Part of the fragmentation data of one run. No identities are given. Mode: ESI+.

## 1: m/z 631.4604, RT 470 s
peakList = {115.0786: 4, 117.0936: 11, 147.1221: 5, 189.1181: 4, 207.1660: 5, 221.1220: 4, 229.1268: 5, 247.1296: 5, 248.1329: 4, 251.1147: 7, 251.1268: 7, 261.1206: 4, 261.2044: 4, 274.1317: 4, 293.2119: 6, 295.2266: 5, 319.2284: 17, 333.2031: 6, 335.2118: 10, 336.2042: 7, 339.2950: 5, 351.2042: 4, 351.2425: 4, 351.2671: 10, 353.2851: 4, 389.2589: 5, 425.3799: 5, 517.3276: 4, 517.3781: 4, 613.4364: 5, 613.4886: 5, 628.4227: 9, 628.5035: 5, 629.4235: 19, 629.4724: 21, 631.4576: 100}

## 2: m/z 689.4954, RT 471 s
peakList = {95.0877: 2, 172.1357: 2, 227.1257: 3, 248.1094: 2, 261.0969: 2, 265.2598: 2, 267.1500: 2, 291.1931: 2, 293.2082: 2, 318.1985: 2, 319.2261: 2, 335.2255: 5, 336.2176: 2, 337.0831: 3, 337.1177: 5, 349.1843: 5, 359.2262: 2, 361.2982: 2, 391.1863: 2, 391.2465: 4, 393.2599: 4, 399.2651: 2, 407.3571: 2, 468.3310: 2, 518.2741: 2, 519.4415: 2, 550.3337: 2, 599.4349: 2, 633.5262: 2, 671.4719: 2, 686.3814: 3, 686.4741: 12, 686.5712: 2, 687.3405: 6, 687.4822: 35, 689.4968: 100}

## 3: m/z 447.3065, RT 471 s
peakList = {167.0356: 2, 167.0656: 4, 241.1870: 2, 263.1496: 2, 275.1959: 2, 303.1413: 4, 303.2298: 100, 304.2333: 20, 304.8080: 2, 305.2377: 4, 335.2720: 2, 389.1640: 2, 413.3511: 2, 445.1674: 2, 445.2377: 7, 445.3204: 7, 445.3422: 7}

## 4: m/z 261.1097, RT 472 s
peakList = {176.1107: 6, 205.1475: 4, 259.0900: 9, 261.1061: 100}

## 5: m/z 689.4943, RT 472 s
peakList = {151.1046: 2, 154.0884: 2, 197.1234: 3, 209.1613: 2, 230.1241: 2, 233.0817: 3, 237.1416: 2, 243.1298: 2, 294.2139: 2, 319.2259: 3, 321.2328: 2, 333.1707: 2, 335.2165: 5, 337.1082: 4, 338.2636: 2, 340.3046: 2, 349.2002: 2, 355.0503: 2, 355.1722: 2, 365.1293: 2, 385.2471: 2, 389.2432: 2, 391.2527: 4, 392.2370: 3, 541.3864: 2, 576.3831: 2, 589.3473: 3, 668.4910: 2, 669.4252: 2, 672.4750: 2, 686.4515: 13, 687.2030: 2, 687.3746: 8, 687.4805: 37, 687.5959: 2, 689.4962: 100}

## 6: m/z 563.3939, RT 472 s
peakList = {95.0495: 9, 107.0878: 11, 137.0580: 12, 140.0680: 12, 179.1114: 9, 180.1391: 11, 187.1123: 10, 189.1032: 9, 198.0824: 9, 207.0490: 15, 207.1001: 52, 207.1300: 63, 208.1389: 25, 209.1358: 10, 222.1533: 10, 249.1463: 25, 249.1691: 9, 251.1215: 44, 252.1054: 11, 253.2060: 10, 265.2121: 12, 265.2469: 36, 266.1462: 17, 267.1551: 22, 282.1506: 10, 283.1463: 16, 283.2652: 28, 298.1391: 23, 299.1302: 22, 330.2216: 9, 546.5074: 10, 547.3618: 9, 560.3789: 10, 561.3629: 19, 561.4376: 23, 563.3909: 100}

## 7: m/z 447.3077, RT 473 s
peakList = {106.0501: 11, 111.1080: 13, 163.1460: 10, 165.0716: 13, 167.0702: 28, 179.0616: 11, 187.0782: 13, 187.1084: 9, 191.1107: 12, 193.0957: 10, 201.0870: 10, 231.0664: 15, 253.1976: 11, 254.2327: 13, 255.1847: 10, 263.1849: 11, 269.2238: 15, 275.1701: 9, 303.1974: 40, 303.2293: 100, 304.2207: 17, 307.3001: 10, 315.1039: 14, 321.2871: 13, 325.2394: 9, 371.1492: 13, 382.3091: 10, 389.1608: 18, 393.3409: 11, 404.3240: 15, 413.3445: 12, 427.3832: 9, 444.3254: 12, 445.1407: 14, 445.2371: 43, 445.3401: 43}

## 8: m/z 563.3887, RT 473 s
peakList = {123.0416: 6, 133.0899: 5, 149.1112: 6, 165.0900: 8, 167.1139: 4, 172.0939: 4, 173.0972: 6, 189.0875: 7, 207.0903: 9, 207.1345: 42, 209.1023: 4, 209.1614: 7, 223.0876: 5, 225.1139: 5, 233.0978: 5, 251.0920: 8, 251.1243: 10, 252.2012: 5, 267.1429: 8, 278.2197: 4, 281.1315: 6, 283.2454: 7, 283.2701: 5, 298.1210: 5, 298.1485: 7, 366.2669: 5, 419.3314: 4, 433.2581: 4, 477.3210: 5, 547.3948: 6, 560.3623: 4, 560.4389: 7, 561.3406: 4, 561.3811: 16, 561.4245: 17, 563.3915: 100}

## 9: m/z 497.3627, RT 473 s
peakList = {90.0948: 12, 97.0994: 16, 109.1093: 13, 121.0686: 12, 131.0858: 14, 157.1311: 11, 161.0436: 14, 165.1258: 11, 169.1253: 12, 184.0791: 12, 185.0931: 13, 191.1856: 12, 213.0889: 11, 214.1405: 13, 215.1170: 11, 215.1785: 12, 217.1150: 17, 217.1444: 29, 251.2103: 15, 255.0055: 15, 256.0187: 13, 295.2290: 11, 339.2836: 38, 339.3139: 11, 357.2725: 11, 378.3274: 12, 381.1735: 13, 381.2750: 67, 383.2759: 11, 395.2843: 16, 423.2859: 17, 481.3565: 23, 481.3993: 32, 495.2350: 21, 495.3467: 100, 497.3570: 91}

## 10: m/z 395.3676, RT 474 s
peakList = {93.0684: 54, 95.0822: 42, 97.1038: 84, 105.0746: 72, 111.1120: 39, 119.0692: 43, 132.0910: 44, 145.0969: 58, 147.1228: 42, 157.1041: 70, 159.1200: 34, 173.1197: 42, 173.1417: 37, 176.1432: 44, 183.0578: 41, 183.1482: 35, 185.1410: 38, 187.1531: 52, 199.1272: 37, 201.1609: 49, 213.1450: 63, 215.1732: 35, 241.2136: 39, 243.2035: 37, 247.2362: 48, 254.1536: 52, 257.2351: 49, 261.2476: 63, 283.2516: 46, 298.2696: 37, 299.2735: 38, 377.2769: 37, 377.3391: 35, 393.2713: 84, 393.3015: 100, 393.3261: 86}

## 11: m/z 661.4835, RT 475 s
peakList = {125.0982: 21, 156.0897: 20, 179.1462: 22, 239.1857: 24, 274.1772: 20, 277.1961: 22, 291.1895: 33, 293.2119: 45, 305.1514: 20, 305.2143: 26, 307.2534: 28, 309.2090: 25, 313.2136: 22, 315.1906: 32, 331.2053: 23, 337.0976: 35, 339.2897: 39, 348.1937: 19, 353.2708: 39, 365.1237: 28, 365.1705: 23, 366.2291: 22, 367.2396: 38, 379.2219: 20, 380.2408: 36, 389.1463: 23, 389.2529: 21, 625.4360: 38, 643.4603: 85, 644.4551: 22, 645.4777: 25, 648.5184: 20, 658.4811: 35, 659.3505: 40, 659.4623: 100, 659.5247: 42}

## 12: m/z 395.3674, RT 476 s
peakList = {83.0864: 55, 96.0396: 47, 105.0687: 31, 113.0589: 43, 126.1322: 40, 128.0854: 43, 133.1054: 35, 147.1190: 37, 149.1332: 46, 157.0748: 49, 157.1075: 27, 158.0540: 39, 159.1197: 87, 163.0659: 39, 173.1349: 41, 177.1101: 33, 185.1313: 61, 187.1575: 33, 201.1608: 28, 215.1700: 39, 241.1786: 35, 247.1895: 29, 251.1908: 28, 253.2053: 29, 259.2142: 57, 261.0805: 30, 271.1947: 31, 301.2847: 44, 311.2627: 35, 330.3154: 29, 337.3009: 35, 360.1947: 47, 393.2346: 31, 393.2884: 100, 393.3171: 55, 393.3607: 35}

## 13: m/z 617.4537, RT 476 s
peakList = {206.1651: 10, 206.1936: 11, 218.1998: 9, 235.1716: 9, 249.1249: 9, 251.2509: 10, 253.1691: 9, 262.1523: 10, 262.1899: 11, 263.1168: 10, 272.1985: 9, 281.1851: 14, 290.2019: 9, 292.1539: 10, 297.2516: 13, 298.2587: 13, 305.2309: 10, 313.2229: 9, 317.1697: 19, 319.1738: 12, 319.2265: 17, 339.3039: 10, 411.2603: 9, 457.2849: 10, 461.3161: 9, 478.3503: 11, 487.2462: 10, 509.3779: 10, 599.2928: 10, 599.4045: 9, 614.4395: 19, 614.4703: 14, 615.3945: 52, 615.4419: 49, 615.5124: 15, 617.4579: 100}

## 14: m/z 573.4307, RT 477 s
peakList = {83.9490: 10, 95.0508: 12, 109.1023: 9, 123.1234: 12, 133.1028: 14, 163.0706: 11, 163.1335: 9, 190.9987: 11, 192.1321: 9, 207.1022: 11, 219.0954: 16, 245.1956: 9, 259.2228: 12, 261.0974: 9, 277.1466: 9, 277.2149: 11, 279.2328: 17, 287.1677: 10, 295.2272: 10, 318.1591: 9, 319.2282: 13, 320.2031: 9, 334.2165: 10, 337.0854: 13, 375.2177: 11, 475.2565: 9, 536.3577: 10, 539.4451: 9, 553.3763: 9, 553.4429: 9, 557.4875: 9, 560.4453: 10, 570.4459: 20, 571.3345: 11, 571.4215: 13, 573.4296: 100}

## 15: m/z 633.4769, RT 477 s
peakList = {133.0869: 14, 172.1426: 17, 185.0195: 16, 193.1232: 19, 195.0924: 17, 207.1174: 24, 221.1129: 15, 222.1180: 15, 223.1178: 15, 247.1202: 14, 251.1218: 38, 277.2201: 14, 278.2254: 18, 309.1627: 16, 318.1677: 14, 318.2125: 22, 319.2237: 26, 321.2461: 22, 333.2116: 35, 335.2114: 25, 337.0882: 20, 337.2581: 24, 339.2870: 15, 351.2113: 20, 351.2605: 19, 366.2519: 18, 459.3604: 17, 461.3173: 16, 517.3777: 14, 613.4734: 32, 614.4503: 31, 615.4900: 15, 618.4372: 15, 630.4357: 56, 630.4689: 42, 631.4590: 100}

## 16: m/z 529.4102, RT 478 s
peakList = {99.0810: 5, 111.0377: 5, 137.0983: 8, 154.0850: 7, 179.0716: 4, 179.1777: 4, 181.0792: 6, 189.1106: 7, 190.0939: 4, 227.0166: 4, 227.1311: 10, 229.1434: 5, 230.1509: 6, 233.1723: 5, 234.1302: 6, 235.1307: 10, 245.1417: 13, 247.1647: 5, 253.1362: 9, 263.2318: 5, 269.1521: 5, 277.1350: 5, 295.2703: 5, 309.2873: 4, 329.2626: 4, 365.1511: 4, 380.3103: 5, 409.3451: 5, 509.3688: 9, 510.3579: 4, 511.3644: 6, 513.4443: 7, 526.4108: 4, 527.3503: 10, 527.3961: 12, 529.4026: 100}

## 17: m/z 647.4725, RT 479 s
peakList = {99.0854: 18, 115.0765: 27, 117.0636: 26, 117.0822: 21, 117.0942: 19, 135.1203: 17, 175.1406: 26, 199.1032: 22, 207.1319: 19, 233.1804: 35, 277.2182: 17, 291.1833: 29, 292.2277: 28, 320.2012: 18, 327.2158: 22, 335.1783: 20, 337.0731: 27, 337.1099: 100, 337.2618: 40, 339.2884: 26, 351.2113: 37, 353.2703: 33, 365.2388: 32, 367.2444: 21, 384.2769: 21, 529.3805: 32, 547.4135: 22, 629.4730: 57, 630.4945: 41, 631.5002: 21, 644.3997: 37, 644.4442: 40, 644.4805: 44, 645.4175: 42, 645.4622: 48, 645.5118: 21}

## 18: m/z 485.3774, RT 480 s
peakList = {97.0414: 3, 111.0710: 3, 137.0876: 2, 142.1214: 3, 169.0833: 4, 177.1634: 3, 181.1865: 3, 193.0920: 3, 200.1669: 3, 201.1233: 6, 209.2213: 3, 227.1283: 9, 253.1425: 3, 278.2094: 3, 279.2274: 3, 304.2289: 4, 305.0074: 4, 310.2480: 4, 313.2320: 7, 339.2986: 5, 340.1778: 3, 371.2492: 3, 372.3047: 4, 379.3717: 3, 393.2755: 3, 415.2765: 3, 433.4384: 3, 453.1133: 3, 465.3460: 4, 468.3447: 3, 469.3516: 3, 482.3847: 3, 483.2322: 3, 483.3295: 5, 483.3681: 8, 485.3820: 100}

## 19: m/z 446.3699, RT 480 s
peakList = {84.0771: 61, 93.0703: 32, 95.0479: 47, 95.0825: 34, 111.1142: 36, 123.0040: 39, 147.8268: 34, 148.1275: 63, 163.1210: 34, 165.0796: 45, 175.1141: 51, 179.1502: 40, 181.1947: 37, 182.1205: 38, 189.1424: 51, 227.1601: 42, 230.1541: 34, 235.2377: 32, 237.1835: 32, 239.1634: 50, 269.1690: 36, 282.2684: 36, 292.2013: 48, 303.2217: 50, 385.2825: 33, 391.3233: 36, 410.3266: 45, 425.2820: 40, 426.3224: 66, 427.3623: 53, 428.3634: 72, 443.3094: 36, 443.3402: 34, 444.2953: 32, 444.3501: 67, 446.3730: 100}

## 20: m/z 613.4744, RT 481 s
peakList = {99.0815: 61, 133.1048: 53, 161.1272: 54, 169.0973: 56, 171.0809: 55, 171.1254: 55, 177.1279: 61, 180.1425: 71, 185.1293: 100, 193.0891: 59, 210.1344: 57, 210.1901: 49, 227.1323: 64, 250.1723: 49, 252.2421: 49, 261.1366: 98, 279.2339: 81, 281.2413: 68, 283.2334: 76, 293.2085: 62, 295.2300: 71, 297.2424: 75, 317.1772: 94, 317.1975: 76, 329.1072: 52, 335.2602: 56, 359.2116: 57, 366.2032: 57, 367.2720: 64, 517.3997: 55, 521.4278: 61, 593.4173: 56, 595.3799: 77, 595.4436: 63, 598.4932: 58, 611.4349: 58}

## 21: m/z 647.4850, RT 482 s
peakList = {207.0983: 29, 227.1280: 26, 229.1371: 26, 232.9950: 21, 275.2034: 30, 277.2075: 48, 289.2466: 28, 291.1720: 33, 292.2010: 22, 293.2059: 62, 303.2733: 25, 309.2558: 21, 335.1731: 31, 337.1096: 96, 337.2652: 32, 339.2820: 40, 347.2049: 21, 351.2184: 24, 351.2574: 50, 352.2221: 22, 365.1419: 22, 365.2247: 32, 365.2750: 24, 367.2456: 49, 381.2358: 22, 459.3376: 24, 533.4091: 27, 547.3912: 21, 629.3439: 27, 629.3992: 24, 629.4891: 84, 630.4775: 65, 631.5140: 37, 644.4224: 36, 644.4692: 89, 645.4410: 100}

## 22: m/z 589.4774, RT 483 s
peakList = {137.0795: 27, 149.0972: 25, 185.1181: 24, 185.1414: 25, 209.1645: 22, 213.1625: 27, 214.1443: 31, 251.0971: 32, 253.1072: 25, 259.1832: 24, 265.1170: 23, 271.2180: 25, 277.2197: 33, 279.1792: 22, 279.2191: 22, 284.1189: 22, 287.2188: 27, 289.2703: 32, 290.1552: 21, 293.2124: 29, 309.1657: 24, 309.2119: 42, 319.2384: 24, 346.6536: 24, 355.3050: 21, 362.3127: 22, 380.3572: 26, 403.2831: 24, 407.2152: 24, 497.4435: 25, 550.3904: 25, 571.4352: 29, 571.4788: 24, 573.3976: 32, 586.4022: 38, 587.4159: 100}

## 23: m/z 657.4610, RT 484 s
peakList = {155.1044: 15, 181.0338: 16, 185.1145: 17, 189.1129: 23, 213.1161: 39, 221.0610: 16, 227.1226: 17, 245.1246: 20, 302.2062: 19, 305.0495: 19, 305.1193: 15, 305.1555: 20, 313.2683: 15, 325.1960: 15, 347.1725: 21, 359.1826: 15, 364.2587: 18, 379.1358: 30, 383.1919: 59, 384.2112: 32, 401.1843: 28, 401.2212: 59, 402.2206: 15, 427.2905: 15, 483.3345: 18, 483.3777: 33, 509.2595: 28, 510.2799: 15, 561.3448: 17, 614.4479: 15, 640.4548: 15, 655.3628: 16, 655.4409: 30, 655.4769: 30, 655.5203: 16, 657.4689: 100}

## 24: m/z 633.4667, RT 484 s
peakList = {127.0788: 18, 133.1035: 20, 147.1208: 21, 167.0971: 22, 169.1536: 18, 175.0889: 21, 207.0898: 24, 235.2045: 19, 247.1345: 40, 251.1240: 67, 251.2306: 29, 252.1338: 26, 267.1925: 18, 275.1643: 30, 292.2216: 24, 297.2353: 19, 305.1890: 19, 319.2200: 53, 333.2040: 28, 335.2177: 22, 337.2434: 25, 338.1593: 20, 339.2919: 20, 347.2861: 19, 349.1800: 23, 349.2135: 25, 364.2055: 26, 586.4172: 22, 614.4791: 21, 615.4830: 33, 616.4608: 26, 630.3920: 22, 630.4533: 47, 630.4999: 44, 631.4337: 100, 631.4975: 77}

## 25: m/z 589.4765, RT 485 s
peakList = {109.1072: 12, 110.0848: 10, 114.9455: 9, 155.1064: 10, 161.1237: 9, 167.1391: 8, 189.0870: 9, 189.1720: 8, 201.1537: 8, 203.1827: 8, 224.9810: 10, 245.1929: 11, 275.1995: 17, 277.1887: 11, 283.2264: 9, 291.1927: 30, 293.2210: 22, 319.2387: 8, 334.2094: 17, 334.3153: 9, 335.1718: 11, 335.2166: 12, 363.2085: 8, 385.3253: 13, 403.3393: 9, 409.3206: 8, 411.3681: 17, 477.3610: 16, 515.4495: 10, 572.4713: 12, 573.4465: 18, 586.4317: 26, 587.3431: 10, 587.4095: 33, 587.4543: 15, 589.4732: 100}

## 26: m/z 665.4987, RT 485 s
peakList = {93.0723: 4, 97.0595: 4, 109.1012: 4, 131.0742: 5, 185.1292: 5, 189.1074: 5, 197.0061: 7, 209.1151: 3, 223.1426: 3, 237.1300: 5, 275.1981: 4, 279.2352: 5, 289.1709: 4, 293.2152: 6, 294.2187: 4, 339.2923: 5, 345.1603: 4, 349.2112: 4, 353.2292: 6, 353.2536: 8, 367.2599: 4, 389.1780: 4, 409.2488: 8, 459.3097: 4, 459.3299: 6, 494.3814: 3, 507.3496: 4, 645.4233: 4, 645.4755: 8, 647.4379: 4, 648.4420: 5, 662.3503: 3, 662.4547: 6, 663.3879: 8, 663.4607: 23, 665.4943: 100}

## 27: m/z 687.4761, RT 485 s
peakList = {159.1063: 3, 169.0437: 3, 189.0968: 4, 197.0146: 5, 233.0925: 5, 253.0780: 5, 279.2286: 4, 286.0882: 5, 293.1667: 4, 319.2210: 8, 320.2081: 3, 325.3476: 4, 333.1998: 5, 335.2169: 4, 339.2937: 5, 340.2988: 4, 345.2496: 5, 349.2345: 5, 383.2065: 4, 391.2136: 5, 401.2111: 6, 439.2779: 4, 473.7767: 3, 479.2553: 8, 498.2742: 5, 597.4430: 4, 667.4957: 3, 671.4777: 6, 684.3689: 7, 684.4171: 4, 684.4586: 8, 684.4884: 8, 685.2227: 4, 685.3886: 13, 685.4724: 41, 687.4759: 100}

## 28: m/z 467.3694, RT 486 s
peakList = {94.0725: 10, 109.0743: 10, 111.0753: 14, 123.1099: 15, 124.1204: 14, 161.1367: 12, 169.1415: 19, 171.1063: 10, 181.0354: 10, 187.1560: 12, 227.1759: 10, 239.1855: 15, 239.2422: 13, 255.1702: 14, 257.2039: 12, 260.1634: 10, 279.2370: 10, 299.0366: 10, 324.2829: 9, 401.3495: 12, 410.3577: 15, 411.3340: 11, 425.2908: 11, 428.3463: 10, 432.2900: 10, 447.3390: 22, 448.3048: 10, 448.3769: 15, 450.3675: 15, 452.3045: 15, 452.3454: 13, 464.3409: 10, 465.2820: 20, 465.3505: 41, 465.3905: 24, 467.3664: 100}

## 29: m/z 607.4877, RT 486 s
peakList = {95.0497: 21, 123.1097: 21, 136.1248: 23, 147.1167: 21, 159.1040: 20, 173.1173: 28, 184.0901: 19, 187.1259: 22, 195.0872: 19, 213.1109: 22, 226.1174: 18, 231.2187: 24, 233.2282: 28, 253.0788: 19, 266.2184: 24, 270.2333: 19, 277.2165: 69, 278.2170: 30, 290.1758: 23, 291.1859: 33, 293.2058: 33, 295.2101: 25, 299.2622: 19, 311.2531: 26, 313.2659: 33, 314.2834: 36, 329.2365: 34, 351.2633: 31, 352.2427: 26, 419.3538: 20, 589.4282: 28, 589.4906: 27, 590.4965: 28, 605.3779: 22, 605.4543: 69, 607.4874: 100}

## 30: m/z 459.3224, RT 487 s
peakList = {95.0861: 4, 121.0792: 4, 123.0846: 3, 123.1224: 4, 151.1519: 4, 160.1270: 5, 173.1299: 5, 175.0260: 4, 187.1318: 7, 189.1055: 4, 201.0901: 4, 217.1351: 4, 221.1404: 5, 221.1825: 5, 229.0687: 3, 243.1709: 3, 243.2271: 5, 247.1431: 4, 249.1873: 4, 297.2157: 4, 301.1938: 3, 337.2727: 4, 355.2628: 4, 411.3541: 8, 424.3602: 3, 439.3580: 19, 440.3558: 6, 441.3394: 4, 441.3855: 4, 444.3270: 3, 445.3340: 5, 456.3764: 5, 457.3162: 7, 457.3572: 25, 457.4217: 4, 459.3206: 100}

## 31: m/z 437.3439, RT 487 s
peakList = {155.1087: 7, 162.1392: 9, 165.1360: 8, 189.1264: 14, 189.1660: 7, 201.1476: 7, 203.1869: 5, 221.1559: 5, 235.1624: 6, 245.1797: 11, 247.2074: 7, 263.2452: 7, 266.2162: 6, 271.2365: 5, 277.2186: 5, 281.1803: 6, 293.2350: 10, 297.1812: 6, 305.2298: 5, 325.2482: 6, 335.2401: 7, 339.1739: 7, 343.2995: 6, 347.3116: 5, 364.9939: 6, 365.2549: 5, 394.3264: 8, 401.3560: 8, 402.3372: 8, 403.4117: 8, 404.2767: 6, 406.2475: 5, 421.2194: 6, 435.2737: 5, 435.3036: 11, 437.3441: 100}

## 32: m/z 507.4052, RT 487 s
peakList = {109.0400: 3, 109.0965: 4, 133.1003: 5, 135.0805: 4, 149.1294: 4, 165.0976: 3, 177.1669: 4, 191.0999: 4, 194.1794: 4, 195.0934: 4, 199.1423: 3, 208.1332: 6, 222.1850: 6, 223.1520: 3, 226.1799: 3, 229.0973: 4, 245.2256: 6, 251.1316: 5, 251.2181: 6, 265.1924: 4, 265.2334: 3, 311.2184: 5, 325.2369: 4, 351.2690: 3, 353.2338: 3, 353.2964: 3, 404.2907: 4, 463.3341: 7, 464.2412: 3, 464.3538: 7, 487.3659: 4, 489.3495: 4, 491.3840: 16, 491.4520: 4, 505.2672: 8, 505.3455: 100}

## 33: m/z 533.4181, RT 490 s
peakList = {81.0518: 15, 83.0530: 17, 95.0899: 20, 99.0807: 25, 121.0706: 16, 133.0953: 33, 144.0867: 25, 150.1349: 22, 159.1173: 16, 177.1268: 16, 218.1736: 19, 233.1619: 21, 235.1295: 15, 251.1713: 18, 252.1090: 15, 263.2355: 17, 265.2530: 21, 275.1370: 20, 279.2418: 21, 298.2404: 16, 303.2651: 20, 315.2290: 24, 330.2631: 16, 348.2726: 15, 361.2962: 19, 368.9677: 22, 387.2921: 19, 389.2548: 16, 393.2635: 17, 396.3114: 19, 418.3556: 18, 441.3169: 19, 517.3895: 24, 530.4180: 18, 531.3614: 74, 531.3882: 100}

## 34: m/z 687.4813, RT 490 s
peakList = {83.0571: 5, 115.1019: 4, 133.1048: 4, 155.1085: 4, 157.1194: 5, 163.0751: 5, 184.1421: 4, 198.1320: 4, 233.1668: 3, 244.1707: 3, 297.2020: 4, 308.2007: 4, 319.2237: 7, 320.2207: 5, 335.2330: 3, 337.2476: 5, 339.2855: 13, 347.1982: 4, 373.1964: 4, 375.2540: 4, 389.2247: 5, 409.2532: 5, 415.2372: 5, 447.2744: 4, 493.3708: 4, 503.3257: 3, 534.3441: 5, 547.3846: 4, 622.4088: 6, 667.4516: 3, 673.3401: 3, 680.4534: 4, 684.4820: 7, 685.3287: 7, 685.4642: 72, 687.4781: 100}

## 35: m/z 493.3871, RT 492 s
peakList = {93.0734: 20, 109.0675: 16, 114.0542: 11, 150.1376: 21, 155.1039: 16, 159.1146: 13, 160.1234: 13, 163.1098: 14, 173.1173: 21, 183.1628: 12, 187.1508: 16, 191.1575: 16, 193.1681: 12, 208.1283: 13, 214.1628: 27, 222.1331: 13, 222.1564: 12, 235.1193: 17, 237.1830: 13, 249.1544: 11, 249.2256: 22, 261.2229: 25, 263.2401: 19, 265.1311: 16, 297.1797: 20, 337.2529: 12, 365.2948: 20, 420.3619: 19, 474.4001: 21, 475.3881: 22, 476.3784: 24, 477.3615: 11, 479.2644: 12, 491.3823: 28, 491.4380: 29, 493.3840: 100}

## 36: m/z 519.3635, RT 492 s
peakList = {95.0906: 12, 99.0509: 13, 127.0468: 15, 181.0798: 10, 183.2147: 11, 187.1380: 14, 211.1681: 14, 221.0880: 13, 237.1584: 13, 238.1807: 13, 265.0805: 10, 265.2337: 7, 277.2603: 11, 282.1074: 13, 289.1770: 11, 293.2129: 9, 311.2743: 9, 315.2568: 12, 320.2267: 8, 321.2126: 8, 338.0914: 9, 391.2325: 9, 405.2624: 11, 414.2446: 12, 437.2984: 11, 443.3528: 13, 485.2841: 11, 488.3989: 7, 500.3235: 9, 500.4342: 12, 501.4296: 9, 505.3660: 12, 516.3267: 14, 517.3243: 13, 517.3741: 18, 519.3641: 100}

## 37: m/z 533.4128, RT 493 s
peakList = {91.0497: 9, 109.1106: 10, 137.1351: 14, 147.1111: 21, 150.0539: 13, 159.0951: 11, 163.1485: 9, 171.1061: 10, 175.1553: 10, 179.0042: 10, 187.1452: 14, 197.2239: 12, 219.1476: 15, 235.1259: 11, 237.1672: 11, 246.1287: 11, 247.2395: 12, 251.1889: 9, 272.0613: 14, 279.2430: 17, 298.1876: 15, 335.2227: 14, 348.3018: 11, 381.8919: 9, 421.3210: 14, 425.2485: 10, 458.4833: 10, 459.3874: 14, 494.3138: 12, 511.1044: 9, 515.4168: 15, 517.4352: 9, 530.3837: 11, 531.3786: 100, 531.4857: 12, 533.4086: 84}

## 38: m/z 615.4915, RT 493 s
peakList = {93.0698: 8, 95.0915: 10, 113.0955: 9, 116.0713: 8, 161.1375: 9, 165.1206: 7, 165.1665: 8, 229.1448: 6, 231.2102: 7, 239.1601: 7, 239.2181: 8, 251.2032: 7, 260.2092: 6, 261.1298: 11, 271.2512: 8, 275.1967: 9, 276.1375: 7, 298.2432: 7, 317.2173: 14, 319.2287: 10, 320.2113: 12, 339.2523: 8, 365.2625: 6, 389.2809: 7, 389.3351: 6, 414.3476: 6, 428.3538: 12, 431.3745: 8, 432.1893: 7, 531.4091: 7, 596.4437: 7, 597.4699: 10, 612.4411: 15, 613.3625: 10, 613.4597: 68, 615.4950: 100}

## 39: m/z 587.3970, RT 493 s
peakList = {109.0862: 18, 123.1190: 22, 143.0978: 19, 147.1210: 18, 173.1220: 19, 179.1316: 19, 200.1515: 17, 208.1597: 19, 247.2002: 25, 247.2503: 22, 261.1866: 17, 263.2025: 19, 266.1306: 17, 277.1947: 30, 277.2224: 69, 295.2085: 19, 302.1808: 24, 307.1964: 34, 309.2555: 24, 322.1610: 23, 323.2490: 18, 331.1012: 18, 337.2686: 25, 341.3036: 42, 390.3620: 17, 403.3063: 19, 437.3034: 42, 459.3091: 18, 498.2728: 23, 528.3725: 24, 531.3999: 18, 584.4062: 28, 584.4616: 30, 585.3239: 19, 585.4422: 81, 587.3915: 100}

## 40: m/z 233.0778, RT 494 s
peakList = {145.0196: 6, 233.0754: 100}

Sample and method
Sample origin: Homo sapiens
Instrument: maXis
Sample: clinical group: deceased; extract: 80% methanol; material: skin swab; treatment: decomposition of donor body outdoors; method: reverse phase C18, positive ESI, maXis II
Project: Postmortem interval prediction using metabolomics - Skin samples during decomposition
